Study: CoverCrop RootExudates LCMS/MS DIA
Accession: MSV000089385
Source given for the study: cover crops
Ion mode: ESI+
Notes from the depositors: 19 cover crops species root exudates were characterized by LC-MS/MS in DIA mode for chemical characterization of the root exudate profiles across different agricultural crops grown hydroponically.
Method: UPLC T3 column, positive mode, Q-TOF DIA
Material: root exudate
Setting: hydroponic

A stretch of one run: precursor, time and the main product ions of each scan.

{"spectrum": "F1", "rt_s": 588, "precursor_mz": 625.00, "mass_to_charge": [89.060, 133.086, 177.113, 189.091, 211.112, 214.099, 221.136, 227.107, 265.160, 283.170, 284.173, 371.162, 434.256, 456.268, 456.771, 478.282, 478.783, 515.262], "ab": [13.1, 26.8, 15.0, 14.0, 17.6, 11.6, 10.3, 20.1, 29.2, 100.0, 19.5, 9.5, 10.9, 25.3, 11.8, 21.5, 10.5, 14.2]}

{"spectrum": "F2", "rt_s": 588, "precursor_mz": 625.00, "mass_to_charge": [89.060, 133.087, 177.112, 189.090, 211.112, 227.107, 265.160, 278.248, 283.170, 284.173, 371.163, 456.269, 456.770, 478.282, 478.785, 500.295, 515.261, 545.323], "ab": [14.3, 30.0, 16.1, 16.6, 21.7, 22.0, 28.9, 13.8, 100.0, 18.1, 14.8, 30.6, 13.5, 34.9, 16.6, 19.8, 20.2, 12.9]}

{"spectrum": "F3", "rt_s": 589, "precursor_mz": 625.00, "mass_to_charge": [89.060, 133.086, 177.112, 201.047, 211.112, 227.107, 265.160, 278.247, 279.094, 283.169, 284.174, 371.162, 456.269, 478.282, 478.784, 500.294, 500.797, 515.262], "ab": [18.3, 42.3, 21.1, 24.9, 31.8, 22.4, 28.5, 21.8, 21.8, 100.0, 18.1, 24.0, 32.8, 53.7, 24.6, 39.3, 19.2, 33.1]}

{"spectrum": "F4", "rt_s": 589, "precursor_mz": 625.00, "mass_to_charge": [89.060, 133.087, 177.113, 201.046, 211.112, 265.161, 278.248, 279.094, 283.170, 371.162, 456.269, 478.282, 478.784, 500.295, 500.796, 515.262, 522.308, 581.365], "ab": [29.8, 63.9, 32.3, 45.5, 63.3, 33.5, 42.9, 45.2, 100.0, 43.5, 36.0, 75.4, 39.0, 80.9, 40.1, 82.0, 47.1, 30.0]}

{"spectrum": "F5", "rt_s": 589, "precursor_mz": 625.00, "mass_to_charge": [89.060, 133.087, 201.046, 211.112, 276.233, 278.248, 279.094, 283.170, 290.249, 371.163, 411.093, 478.283, 500.295, 500.797, 515.262, 522.308, 522.811, 581.366], "ab": [25.8, 52.4, 44.0, 68.8, 28.4, 49.7, 45.1, 45.6, 30.4, 40.8, 44.1, 47.1, 71.1, 35.4, 100.0, 52.8, 27.5, 25.7]}

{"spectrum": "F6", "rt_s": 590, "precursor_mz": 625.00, "mass_to_charge": [133.087, 172.170, 201.047, 211.112, 276.233, 278.247, 279.094, 283.170, 290.248, 371.162, 411.094, 478.282, 500.295, 515.261, 522.308, 522.811, 544.321, 581.365], "ab": [40.8, 25.0, 42.2, 75.2, 27.2, 44.3, 42.5, 25.8, 26.8, 35.5, 53.9, 24.8, 43.3, 100.0, 49.6, 26.0, 31.4, 23.7]}

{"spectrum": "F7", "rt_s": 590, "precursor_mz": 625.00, "mass_to_charge": [133.087, 172.170, 201.047, 211.112, 276.233, 278.247, 279.094, 281.052, 290.247, 295.170, 371.163, 411.093, 500.294, 515.261, 516.265, 522.308, 544.321, 566.337], "ab": [32.9, 53.1, 43.2, 86.2, 29.4, 49.4, 38.3, 21.1, 30.2, 20.9, 39.4, 63.0, 31.4, 100.0, 22.7, 41.3, 33.4, 22.8]}

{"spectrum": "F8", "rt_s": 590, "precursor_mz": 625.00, "mass_to_charge": [133.087, 172.170, 201.047, 211.112, 254.248, 264.234, 276.233, 278.248, 279.094, 290.248, 295.169, 296.203, 371.163, 411.093, 515.262, 522.310, 544.321, 566.335], "ab": [32.3, 100.0, 44.6, 87.5, 26.6, 21.9, 25.7, 46.9, 38.3, 27.3, 20.3, 19.8, 34.5, 60.2, 85.9, 26.5, 24.4, 25.9]}

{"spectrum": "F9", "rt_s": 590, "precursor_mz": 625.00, "mass_to_charge": [133.086, 172.170, 201.047, 211.112, 254.248, 276.232, 278.248, 279.094, 280.206, 281.053, 290.248, 296.203, 371.164, 411.094, 515.262, 516.267, 545.289, 566.335], "ab": [16.1, 100.0, 31.0, 62.0, 33.7, 18.7, 36.4, 28.3, 13.7, 15.5, 21.0, 13.7, 24.3, 42.3, 50.0, 14.2, 16.5, 15.8]}

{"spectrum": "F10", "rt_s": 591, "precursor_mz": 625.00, "mass_to_charge": [133.087, 172.170, 195.094, 201.046, 211.112, 254.249, 276.233, 278.249, 279.094, 280.206, 281.052, 290.248, 296.203, 371.163, 411.094, 515.262, 545.289, 566.336], "ab": [12.3, 100.0, 11.1, 19.3, 44.1, 34.8, 12.3, 25.1, 19.0, 14.9, 10.9, 13.9, 11.0, 16.7, 30.0, 27.0, 12.3, 11.6]}

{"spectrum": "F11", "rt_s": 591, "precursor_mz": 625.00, "mass_to_charge": [133.087, 172.170, 173.173, 195.092, 201.046, 211.112, 254.248, 276.232, 278.248, 279.094, 280.206, 290.248, 371.162, 380.258, 411.092, 515.262, 545.289, 589.314], "ab": [10.1, 100.0, 10.6, 16.3, 27.5, 31.9, 29.1, 10.3, 22.8, 24.6, 20.9, 15.0, 15.8, 11.1, 22.6, 19.1, 8.5, 10.2]}

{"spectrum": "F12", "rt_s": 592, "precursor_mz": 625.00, "mass_to_charge": [133.087, 172.170, 195.092, 201.047, 211.112, 254.248, 264.233, 276.232, 278.247, 279.094, 280.206, 290.248, 295.170, 371.162, 380.258, 411.094, 515.262, 589.314], "ab": [14.9, 100.0, 21.0, 23.9, 36.9, 32.3, 12.0, 14.1, 30.3, 19.6, 25.2, 19.6, 11.4, 23.4, 24.2, 26.0, 24.6, 23.3]}
